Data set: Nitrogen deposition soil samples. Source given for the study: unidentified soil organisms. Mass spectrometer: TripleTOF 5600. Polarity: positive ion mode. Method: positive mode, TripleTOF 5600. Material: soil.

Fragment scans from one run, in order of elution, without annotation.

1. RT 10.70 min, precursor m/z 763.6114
[763.620  999 | 668.603  397 | 664.586  360 | 758.589  307 | 700.618  295 | 686.639  292 | 386.349  274 | 173.083  257 | 423.360  230 | 704.611  222 | 704.649  222 | 667.602  216 | 184.070  170 | 758.554  154 | 727.562  150 | 647.651  142 | 386.334  110 | 184.076  76]

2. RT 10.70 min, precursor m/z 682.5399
[646.627  999 | 664.636  302 | 382.382  198 | 381.379  166 | 365.361  52 | 361.274  44 | 619.593  38 | 364.353  34 | 100.111  31 | 645.635  31 | 381.402  21 | 628.594  15 | 665.546  13 | 101.115  13 | 682.547  11]

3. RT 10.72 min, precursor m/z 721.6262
[668.610  999 | 704.631  507 | 386.335  251 | 403.357  237 | 385.322  164 | 404.351  158 | 401.353  118 | 666.633  101 | 402.373  98 | 686.604  90 | 402.355  79 | 387.332  58 | 71.088  33 | 704.603  26 | 685.607  26 | 105.071  15]

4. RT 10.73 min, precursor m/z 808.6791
[750.544  999 | 723.615  684 | 711.556  394 | 791.552  280 | 723.569  248 | 549.502  190 | 531.500  153 | 530.494  136 | 751.576  122 | 276.269  92 | 701.604  78 | 563.547  70 | 724.608  70 | 773.620  62 | 750.601  61 | 711.525  59 | 711.591  59 | 668.580  57]

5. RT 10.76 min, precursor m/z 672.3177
[672.319  999 | 269.250  944 | 241.215  620 | 372.331  343 | 637.531  299 | 395.380  236 | 654.582  227 | 654.601  227 | 145.066  214 | 181.087  199 | 163.077  189 | 161.098  113 | 147.089  108 | 80.051  80 | 171.082  78 | 636.596  75 | 100.111  30 | 69.075  25]

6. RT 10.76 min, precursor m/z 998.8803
[665.598  999 | 981.842  775 | 981.878  617 | 683.622  236 | 401.361  215 | 665.567  146 | 981.934  106 | 401.343  90 | 963.836  70 | 384.320  66 | 963.809  53 | 413.392  46 | 383.412  44]

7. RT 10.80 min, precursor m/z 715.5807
[697.572  999 | 715.582  390 | 364.280  200 | 144.067  100 | 412.312  85 | 352.281  79 | 126.055  55 | 394.299  42 | 697.655  37 | 96.043  21 | 84.045  19 | 679.563  18 | 147.079  17 | 352.301  13 | 334.273  13]

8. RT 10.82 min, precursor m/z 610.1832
[355.069  999 | 610.182  570 | 266.999  312 | 281.051  286 | 221.084  264 | 400.984  156 | 73.048  100 | 147.065  83 | 415.034  82 | 326.965  56 | 371.100  37 | 489.053  33 | 577.127  28 | 207.031  23 | 356.072  20 | 265.021  16 | 341.017  13 | 339.039  10]

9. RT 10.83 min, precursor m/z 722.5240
[722.524  999 | 663.450  838 | 607.391  471 | 551.325  433 | 495.264  361 | 60.083  56 | 439.197  49 | 608.382  33 | 383.140  29 | 664.444  19 | 550.530  16 | 549.619  13 | 663.513  10]

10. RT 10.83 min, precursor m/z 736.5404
[74.098  999 | 736.550  965 | 495.274  514 | 607.386  286 | 551.340  281 | 495.247  274 | 551.308  254 | 663.450  196 | 439.215  152 | 663.432  131 | 383.136  121 | 439.193  106 | 607.417  54 | 72.084  37 | 607.360  36 | 495.311  32 | 663.465  28 | 581.518  17]

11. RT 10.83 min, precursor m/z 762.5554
[762.553  999 | 100.112  318 | 663.448  224 | 495.260  140 | 551.333  65 | 607.391  63 | 551.315  40 | 667.616  39 | 401.334  32 | 384.318  17 | 99.098  14 | 100.076  13 | 83.091  13 | 55.054  12 | 155.073  5 | 607.370  5]

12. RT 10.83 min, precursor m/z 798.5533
[136.111  999 | 663.452  376 | 551.322  255 | 607.381  176 | 495.270  159 | 136.073  68 | 91.055  61 | 136.023  41 | 780.660  40 | 600.521  35 | 121.087  20 | 119.082  12]

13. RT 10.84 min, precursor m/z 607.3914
[495.261  999 | 607.385  625 | 439.204  610 | 551.328  405 | 383.138  342 | 327.084  116 | 551.302  79 | 589.457  45 | 327.070  38 | 495.228  31 | 493.682  27]

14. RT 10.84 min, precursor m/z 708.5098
[663.452  999 | 708.508  657 | 607.389  553 | 551.326  463 | 495.263  459 | 439.201  151 | 664.444  26 | 383.140  26 | 664.466  16 | 685.418  14 | 496.275  12 | 499.286  11 | 46.068  11 | 552.326  11]

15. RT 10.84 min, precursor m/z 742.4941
[80.050  999 | 663.451  830 | 742.492  623 | 607.390  489 | 551.328  390 | 495.265  340 | 664.462  100 | 439.203  87 | 383.142  23 | 608.395  13]

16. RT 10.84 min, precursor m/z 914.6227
[663.449  999 | 495.267  369 | 607.395  307 | 551.329  217 | 252.180  207 | 235.155  155 | 439.200  104 | 551.357  86 | 80.051  84 | 383.149  82 | 680.473  79 | 914.627  66 | 439.217  54 | 207.161  51 | 663.393  22 | 235.133  17 | 151.090  12 | 327.086  12]

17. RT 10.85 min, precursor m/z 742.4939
[80.051  999 | 663.454  779 | 742.495  608 | 607.392  488 | 551.330  362 | 495.267  328 | 439.204  88 | 664.461  38 | 383.142  19 | 384.319  14 | 608.399  14]

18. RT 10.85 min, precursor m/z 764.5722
[102.128  999 | 495.264  559 | 663.455  467 | 764.570  415 | 551.328  397 | 607.388  324 | 439.203  232 | 80.052  67 | 383.143  54 | 102.094  29 | 665.459  27 | 601.560  20 | 184.075  17 | 664.448  16 | 100.112  15 | 608.387  14 | 60.047  13 | 327.075  13]

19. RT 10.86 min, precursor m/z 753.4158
[685.434  999 | 664.454  297 | 608.396  125 | 665.440  97 | 552.333  72 | 90.091  68 | 496.284  58 | 607.385  55 | 496.253  48 | 495.264  48 | 685.489  42 | 664.489  42 | 665.476  32 | 551.328  29 | 666.493  28 | 609.402  27 | 753.405  25 | 439.196  19]

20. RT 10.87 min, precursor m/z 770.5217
[108.082  999 | 685.439  646 | 685.408  156 | 414.374  115 | 663.463  75 | 702.407  65 | 686.466  56 | 735.586  42 | 384.319  36 | 495.264  34 | 686.433  32 | 607.397  23 | 105.071  22 | 713.461  16 | 663.420  16 | 414.401  12 | 109.082  10]

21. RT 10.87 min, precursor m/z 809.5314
[147.091  999 | 809.537  316 | 607.401  249 | 724.606  245 | 663.449  174 | 551.335  158 | 495.263  135 | 663.422  69 | 768.375  56 | 724.568  54 | 685.474  53 | 663.463  52 | 146.080  49 | 146.110  41 | 608.400  33 | 145.134  32 | 663.486  26 | 146.116  24]

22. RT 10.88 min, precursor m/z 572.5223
[554.508  999 | 282.277  405 | 572.521  404 | 536.501  204 | 264.266  165 | 300.284  134 | 518.490  56 | 265.248  54 | 272.254  50 | 252.266  46 | 60.046  42 | 314.262  23 | 254.281  20 | 86.060  18 | 506.495  18 | 83.086  16 | 268.260  13 | 247.239  13]

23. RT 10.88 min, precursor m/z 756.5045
[94.066  999 | 663.440  377 | 282.276  255 | 688.460  224 | 663.493  157 | 607.401  135 | 721.624  98 | 607.371  90 | 551.343  86 | 264.275  79 | 252.266  77 | 265.245  40 | 663.465  31 | 300.293  21]

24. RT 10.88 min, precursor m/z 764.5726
[102.128  999 | 764.569  393 | 663.449  165 | 607.384  112 | 495.265  69 | 551.328  64 | 663.420  39 | 663.495  36 | 102.092  28 | 100.113  22 | 575.515  21 | 608.389  19 | 553.324  15 | 609.381  15 | 664.459  15 | 495.281  15 | 552.347  14 | 74.097  13]

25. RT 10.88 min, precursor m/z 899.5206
[237.083  999 | 195.038  349 | 899.527  227 | 236.167  211 | 664.450  97 | 237.171  95 | 685.435  87 | 116.969  41 | 664.472  24 | 104.071  14 | 134.981  11]

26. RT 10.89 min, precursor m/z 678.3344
[549.483  999 | 661.461  260 | 661.426  173 | 660.583  173 | 632.436  169 | 133.085  168 | 607.381  166 | 660.643  115 | 152.058  111 | 89.061  106 | 71.090  76 | 177.120  60 | 80.049  40 | 191.101  31 | 149.098  27]

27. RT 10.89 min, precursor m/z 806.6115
[144.080  999 | 144.139  947 | 686.434  744 | 663.452  731 | 765.366  611 | 664.310  447 | 617.537  431 | 144.177  417 | 617.557  314 | 551.327  296 | 144.101  284 | 102.092  271 | 765.401  262 | 664.335  244 | 607.413  233 | 143.124  226 | 142.122  169 | 143.152  151]

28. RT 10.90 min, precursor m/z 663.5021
[551.327  999 | 495.265  839 | 607.389  776 | 439.203  375 | 496.268  248 | 383.142  181 | 608.397  96 | 327.079  78 | 552.331  64 | 440.207  32]

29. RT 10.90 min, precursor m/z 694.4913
[495.266  999 | 439.206  684 | 663.450  443 | 383.142  433 | 607.393  288 | 676.680  270 | 551.337  241 | 327.079  189 | 694.496  128 | 423.316  127 | 547.474  90 | 424.369  76 | 551.304  46 | 412.432  44 | 423.373  34 | 440.212  31 | 496.273  31 | 665.466  23]

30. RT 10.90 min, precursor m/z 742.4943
[80.051  999 | 663.453  645 | 742.494  567 | 607.392  355 | 551.328  273 | 495.267  252 | 439.205  62 | 664.452  20 | 383.143  12]

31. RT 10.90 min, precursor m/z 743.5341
[80.051  999 | 664.456  656 | 608.397  262 | 552.334  215 | 496.268  205 | 495.268  155 | 81.054  147 | 551.328  101 | 607.389  96 | 685.440  93 | 663.454  85 | 439.202  64 | 440.203  41 | 383.142  19 | 384.150  12]

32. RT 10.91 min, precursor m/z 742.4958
[80.051  999 | 663.451  762 | 742.492  670 | 607.388  431 | 551.327  344 | 495.265  325 | 439.203  86 | 383.141  22 | 664.454  21 | 724.573  10]

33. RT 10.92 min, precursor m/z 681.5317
[664.453  999 | 496.268  730 | 608.393  692 | 552.331  550 | 645.628  212 | 495.265  206 | 440.207  177 | 551.327  104 | 607.389  79 | 381.383  74 | 665.461  72 | 439.205  57 | 663.636  49 | 609.396  47 | 384.144  47 | 383.140  41 | 364.359  23 | 663.452  20]

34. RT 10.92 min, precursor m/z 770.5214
[496.271  999 | 440.210  432 | 552.334  399 | 439.205  297 | 108.081  265 | 495.266  218 | 685.434  167 | 384.152  153 | 381.386  136 | 383.134  112 | 608.399  100 | 645.628  98 | 664.457  96 | 551.326  85 | 383.150  83 | 551.350  83 | 327.075  56 | 328.081  48]

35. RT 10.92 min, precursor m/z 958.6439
[296.208  999 | 663.453  691 | 251.185  419 | 279.181  355 | 607.396  129 | 680.492  98 | 195.121  94 | 551.321  88 | 685.442  78 | 279.206  57 | 607.415  55 | 551.309  53 | 145.120  45 | 108.082  31 | 89.061  14]

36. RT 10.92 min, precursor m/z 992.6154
[663.453  999 | 607.386  162 | 680.464  107 | 330.171  104 | 551.324  61 | 664.467  32 | 495.259  28]

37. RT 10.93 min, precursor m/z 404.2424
[163.074  999 | 133.064  963 | 147.080  713 | 107.051  554 | 105.071  533 | 91.058  275 | 404.245  211 | 263.165  170 | 165.091  169 | 121.067  159 | 189.096  144 | 57.072  139 | 135.083  137 | 93.072  127 | 237.158  121 | 57.036  119 | 119.052  115 | 109.067  110]

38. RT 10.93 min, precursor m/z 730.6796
[695.641  999 | 384.325  488 | 414.371  385 | 667.608  365 | 713.645  355 | 401.348  278 | 431.394  164 | 386.345  140 | 667.571  108 | 685.615  100 | 355.297  71 | 665.592  67 | 403.363  62 | 712.614  61 | 694.628  50 | 105.069  48 | 713.598  22 | 397.341  20]

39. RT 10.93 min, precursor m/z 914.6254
[663.448  999 | 607.380  286 | 235.154  219 | 252.179  175 | 551.330  131 | 207.161  126 | 414.373  113 | 680.487  81 | 680.449  45 | 914.626  43 | 664.467  37 | 607.357  35 | 607.419  35 | 495.275  26 | 439.219  22 | 414.347  15 | 384.324  14 | 199.144  13]

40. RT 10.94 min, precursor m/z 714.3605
[696.641  999 | 415.375  198 | 385.333  139 | 414.370  127 | 384.321  97 | 381.386  90 | 431.406  72 | 163.075  65 | 402.351  60 | 714.359  58 | 594.514  56 | 432.394  55 | 401.337  53 | 669.634  43 | 697.525  35 | 402.376  33 | 432.420  27 | 423.357  27]

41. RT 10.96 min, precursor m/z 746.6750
[665.595  999 | 701.617  504 | 384.327  400 | 401.353  364 | 683.611  159 | 549.486  83 | 285.245  51 | 355.300  50 | 339.291  40 | 693.627  38 | 367.302  35 | 746.675  26 | 184.075  22 | 669.621  22 | 687.620  20 | 299.262  20 | 386.340  16 | 131.086  16]

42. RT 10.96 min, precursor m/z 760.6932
[665.597  999 | 701.619  599 | 384.326  424 | 401.354  347 | 683.611  146 | 760.693  121 | 355.303  62 | 683.578  34 | 385.330  26 | 131.084  26 | 367.304  25 | 184.075  18 | 703.476  17 | 666.593  17 | 697.625  15 | 402.364  14 | 697.665  14 | 725.615  14]

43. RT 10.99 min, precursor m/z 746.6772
[665.597  999 | 701.619  599 | 549.489  414 | 285.243  326 | 401.351  316 | 384.326  299 | 339.290  228 | 683.607  222 | 746.684  60 | 355.299  50 | 567.505  36 | 666.610  28 | 386.340  26 | 693.640  24 | 311.250  22 | 367.301  22 | 414.367  20 | 702.612  18]

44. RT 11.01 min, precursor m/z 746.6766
[665.597  999 | 549.488  538 | 701.617  469 | 384.326  372 | 401.351  306 | 285.242  287 | 339.291  283 | 723.602  278 | 683.606  219 | 567.494  51 | 693.624  49 | 669.624  45 | 746.679  44 | 665.645  42 | 355.299  40 | 386.344  22 | 367.291  19 | 402.358  17]

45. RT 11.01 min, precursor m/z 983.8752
[983.875  999 | 665.598  836 | 965.862  236 | 401.351  187 | 384.326  137 | 683.600  124 | 947.850  71 | 965.805  24 | 666.598  19 | 367.293  16 | 966.872  14 | 355.302  12 | 401.313  9 | 947.900  9]

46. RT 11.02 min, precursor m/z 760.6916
[665.598  999 | 701.617  649 | 384.325  381 | 401.352  328 | 683.604  233 | 760.695  88 | 386.343  57 | 184.076  43 | 355.302  40 | 702.621  23 | 385.340  21 | 367.292  20 | 697.654  20 | 683.649  18 | 683.551  16 | 105.069  15 | 666.589  14 | 666.611  13]

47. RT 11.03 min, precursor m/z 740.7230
[681.642  999 | 384.331  811 | 645.613  808 | 645.645  459 | 381.381  314 | 401.355  280 | 663.659  271 | 665.596  208 | 355.304  134 | 381.404  73 | 367.312  71 | 663.624  64 | 667.670  48 | 665.568  48 | 663.607  48 | 364.348  47 | 547.472  43 | 681.697  32]

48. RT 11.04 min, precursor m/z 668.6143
[650.650  999 | 650.570  598 | 633.526  283 | 650.539  263 | 668.623  218 | 651.514  215 | 387.338  166 | 384.328  147 | 385.321  110 | 404.372  75 | 650.621  48 | 404.354  38 | 81.070  34 | 277.210  31]

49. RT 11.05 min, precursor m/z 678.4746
[678.472  999 | 660.578  469 | 152.052  448 | 89.061  286 | 661.435  209 | 620.422  202 | 549.474  143 | 291.240  138 | 204.125  130 | 137.044  107 | 537.503  94 | 661.513  78 | 255.154  65 | 643.549  51 | 97.103  40 | 247.209  32]

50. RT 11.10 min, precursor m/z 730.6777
[667.611  999 | 384.327  561 | 386.340  298 | 695.642  264 | 685.609  246 | 730.672  220 | 401.350  202 | 403.363  187 | 665.586  107 | 414.372  100 | 355.304  81 | 713.644  80 | 665.623  73 | 685.645  59 | 712.629  53 | 105.069  53 | 713.686  37 | 695.684  37]

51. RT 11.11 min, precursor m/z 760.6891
[665.594  999 | 701.616  505 | 401.351  307 | 384.324  253 | 683.603  230 | 760.682  143 | 666.597  54 | 563.501  31 | 327.281  29 | 647.575  27 | 701.570  26 | 355.291  23 | 355.310  21 | 184.073  17 | 386.338  16 | 402.352  16 | 667.591  15 | 414.369  14]

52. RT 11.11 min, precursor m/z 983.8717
[665.594  999 | 983.860  731 | 401.351  234 | 384.326  180 | 965.857  160 | 683.607  114 | 947.857  41 | 666.601  28 | 947.815  25 | 355.301  22 | 965.922  16 | 947.897  11]

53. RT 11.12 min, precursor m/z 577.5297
[577.521  999 | 559.518  775 | 541.513  190 | 333.287  103 | 523.501  45 | 123.055  19 | 513.521  18 | 332.267  14 | 305.292  10 | 315.270  9 | 387.329  8]

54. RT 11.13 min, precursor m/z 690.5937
[690.591  999 | 151.060  347 | 673.494  326 | 133.087  253 | 355.296  237 | 355.320  118 | 152.060  116 | 591.475  76 | 283.257  53 | 195.036  44]

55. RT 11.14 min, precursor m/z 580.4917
[562.515  999 | 276.266  947 | 544.497  256 | 544.520  243 | 294.280  209 | 563.577  138 | 562.573  124 | 225.219  122 | 278.280  116 | 580.498  112 | 563.548  110 | 562.541  110 | 544.543  81 | 83.089  79 | 95.087  68 | 109.102  60 | 296.281  60 | 266.292  57]

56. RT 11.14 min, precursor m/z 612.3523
[612.359  999 | 357.071  880 | 133.063  594 | 553.277  534 | 355.067  475 | 594.552  461 | 269.001  435 | 266.997  412 | 577.510  364 | 407.369  356 | 163.073  305 | 268.001  289 | 283.055  276 | 181.086  255 | 578.536  243 | 356.055  238 | 147.077  199 | 281.050  190]

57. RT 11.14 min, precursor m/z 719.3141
[666.597  999 | 702.621  496 | 385.327  262 | 684.608  220 | 402.354  207 | 384.324  163 | 401.347  104 | 665.601  69 | 701.616  40 | 355.297  36 | 666.547  31 | 683.604  24 | 356.304  22 | 367.298  18 | 368.301  16 | 105.070  14 | 576.486  12 | 131.086  10]

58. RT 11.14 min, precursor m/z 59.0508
[43.020  999 | 42.013  105 | 44.027  23 | 41.043  22 | 59.049  18]

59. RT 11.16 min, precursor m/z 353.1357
[353.139  999 | 73.032  10]

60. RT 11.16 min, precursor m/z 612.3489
[357.066  999 | 163.075  956 | 612.350  815 | 594.566  803 | 133.064  776 | 576.574  615 | 223.084  547 | 407.367  517 | 283.051  493 | 356.063  483 | 357.084  415 | 281.039  368 | 221.086  354 | 358.086  346 | 147.080  310 | 343.153  305 | 161.091  279 | 147.064  266]

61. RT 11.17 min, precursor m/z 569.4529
[569.449  999 | 551.519  485 | 279.287  149 | 533.510  140 | 278.283  89 | 523.530  71 | 264.266  52 | 265.277  36 | 551.563  35 | 521.496  34 | 266.289  26 | 253.267  24 | 487.493  22 | 267.290  20 | 87.046  19 | 505.519  17 | 505.533  17 | 163.079  16]

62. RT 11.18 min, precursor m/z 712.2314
[712.227  999 | 649.647  540 | 666.669  506 | 122.097  181 | 694.622  172 | 46.070  166 | 74.099  113 | 667.664  84 | 663.543  84 | 423.347  67 | 107.093  34]

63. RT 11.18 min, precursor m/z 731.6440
[668.616  999 | 686.620  263 | 386.341  252 | 696.641  233 | 387.347  214 | 384.324  172 | 385.327  172 | 714.669  123 | 686.644  120 | 404.380  118 | 403.364  112 | 402.359  103 | 401.349  84 | 401.362  76 | 415.371  74 | 667.622  58 | 731.647  49 | 695.639  48]

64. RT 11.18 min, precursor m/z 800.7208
[665.591  999 | 384.325  273 | 683.593  221 | 401.354  191 | 701.603  181 | 701.634  181 | 523.484  125 | 683.620  115 | 387.336  86 | 386.344  81 | 524.495  50 | 782.657  46 | 100.114  44 | 701.670  44 | 665.639  43 | 701.585  29 | 271.207  27 | 384.355  27]

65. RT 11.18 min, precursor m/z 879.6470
[879.656  999 | 195.036  683 | 667.630  94 | 667.598  80 | 667.646  54 | 395.187  41 | 523.471  24 | 384.338  20]

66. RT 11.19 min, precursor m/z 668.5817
[650.564  999 | 668.586  812 | 632.563  171 | 387.352  62 | 512.427  61 | 651.574  58 | 141.125  48 | 403.371  45 | 402.359  36 | 121.064  35 | 605.594  33 | 386.329  27 | 357.064  26 | 650.662  23 | 158.106  23 | 386.345  22 | 105.071  18 | 385.323  18]

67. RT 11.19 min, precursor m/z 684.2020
[684.201  999 | 429.090  681 | 341.019  603 | 355.069  310 | 221.086  165 | 281.049  107 | 267.000  95 | 207.031  85 | 147.065  78 | 400.989  74 | 73.048  60 | 666.611  58 | 324.989  44 | 295.103  40 | 359.029  27 | 415.035  23 | 326.963  19 | 648.642  17]

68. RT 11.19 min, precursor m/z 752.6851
[752.683  999 | 717.640  648 | 735.667  496 | 341.011  224 | 425.379  220 | 407.365  195 | 495.411  192 | 185.128  146 | 735.640  142 | 380.359  128 | 70.066  115 | 115.089  107 | 293.295  107 | 281.059  104 | 477.401  91 | 425.365  64 | 380.342  54 | 221.084  51]

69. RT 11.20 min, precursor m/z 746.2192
[665.594  999 | 701.616  595 | 384.326  347 | 401.352  329 | 683.604  269 | 669.615  38 | 355.298  36 | 693.623  24 | 367.303  18 | 80.050  12 | 729.641  11 | 131.085  11]

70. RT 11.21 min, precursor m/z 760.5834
[665.594  999 | 701.613  560 | 384.324  371 | 401.351  321 | 683.602  213 | 184.072  115 | 355.299  38 | 563.500  31 | 299.256  12 | 367.297  12 | 339.287  12 | 666.597  10]

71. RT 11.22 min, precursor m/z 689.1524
[689.157  999 | 434.094  313 | 343.016  289 | 432.095  182 | 223.086  140 | 344.027  139 | 73.051  118 | 345.015  93 | 284.054  63 | 267.998  61 | 433.072  52 | 433.096  52 | 346.020  47 | 149.068  31 | 359.045  24 | 164.097  16]

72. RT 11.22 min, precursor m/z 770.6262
[717.572  999 | 276.267  464 | 752.559  428 | 735.619  338 | 409.377  316 | 645.619  238 | 558.537  221 | 309.205  219 | 259.232  201 | 177.164  124 | 752.608  86 | 691.553  82 | 621.544  78 | 195.005  65 | 95.086  61]

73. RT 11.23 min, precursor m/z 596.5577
[578.541  999 | 578.571  204 | 284.293  173 | 561.466  131 | 311.268  104 | 306.320  103 | 566.545  88 | 560.500  70 | 325.269  67 | 298.308  64 | 561.495  52 | 266.274  48 | 312.297  39 | 311.241  39 | 297.249  38 | 337.282  27 | 324.323  27 | 560.556  26]

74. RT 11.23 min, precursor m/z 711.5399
[648.644  999 | 666.673  459 | 384.408  245 | 693.571  141 | 666.646  138 | 383.387  105 | 382.389  105 | 381.395  105 | 693.599  94 | 136.062  94 | 647.618  91 | 693.639  71 | 382.412  70 | 648.699  45]
